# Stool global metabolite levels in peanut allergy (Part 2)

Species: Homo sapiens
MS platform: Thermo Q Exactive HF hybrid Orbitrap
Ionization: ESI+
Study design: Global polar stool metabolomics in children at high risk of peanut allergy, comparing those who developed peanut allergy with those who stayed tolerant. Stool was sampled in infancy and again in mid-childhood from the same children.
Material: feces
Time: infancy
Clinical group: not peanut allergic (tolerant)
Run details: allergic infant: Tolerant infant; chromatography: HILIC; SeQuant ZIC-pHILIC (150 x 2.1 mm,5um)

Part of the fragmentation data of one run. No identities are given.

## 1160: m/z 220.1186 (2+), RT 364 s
70.0297 9
72.0451 4
79.8928 5
86.0973 7
90.0556 95
116.0346 10
124.0761 5
174.1128 4
174.1325 4
184.0975 29
202.1077 56
220.1182 100

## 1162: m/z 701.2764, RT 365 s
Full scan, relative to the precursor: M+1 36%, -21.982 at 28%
249.0847 100
475.1804 92

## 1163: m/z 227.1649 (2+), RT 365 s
56.0504 4
70.0659 52
84.0451 63
116.0710 100
181.0973 23
209.0923 19

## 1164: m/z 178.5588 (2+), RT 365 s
58.9343 4
58.9958 7
76.7057 4
77.9422 5
80.0206 5
80.0942 4
87.5280 5
94.0420 41
107.8804 4
111.3300 4
120.0445 6
125.0064 5
126.0141 7
133.0270 100
139.0332 13
153.2843 4
156.0298 52
185.0374 5

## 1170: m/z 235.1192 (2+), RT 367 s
58.0660 4
70.0659 10
82.0534 6
83.0612 5
86.0971 59
93.0453 4
110.0717 23
162.1029 3
207.1245 2
217.1270 4
235.1191 100

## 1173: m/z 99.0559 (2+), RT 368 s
81.0455 100
99.0558 8

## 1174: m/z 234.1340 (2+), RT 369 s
72.0816 5
115.0632 6
170.1178 10
216.1234 100
234.1329 22

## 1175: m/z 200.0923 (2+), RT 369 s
70.0660 10
94.0658 8
109.0525 6
122.0603 16
126.0552 100
136.0759 6
154.0866 6
155.0815 18
157.0381 11
164.0705 13
182.0812 22
183.0768 24
200.0916 97

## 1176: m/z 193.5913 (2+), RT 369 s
77.9430 4
79.6856 4
79.7348 5
87.3008 4
91.2129 4
94.0420 35
95.0496 5
96.2264 4
113.0239 5
120.0457 29
125.0061 14
131.4059 5
132.0458 6
138.5639 4
140.0618 6
149.0674 29
153.0516 23
153.2697 5
162.0569 65
171.0620 100
217.2218 4
247.0744 4

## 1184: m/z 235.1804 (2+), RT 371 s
58.0662 6
70.0660 13
82.0533 12
83.0611 6
86.0971 100
93.0455 4
110.0717 32
217.1274 11
235.1801 43

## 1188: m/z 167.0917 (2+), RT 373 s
57.0344 100
75.0448 100
87.0447 8
93.0552 73
110.0351 8
131.0703 7
167.0925 7

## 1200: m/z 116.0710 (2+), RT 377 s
55.0187 16
55.0551 3
70.0659 56
98.0606 28
116.0710 100
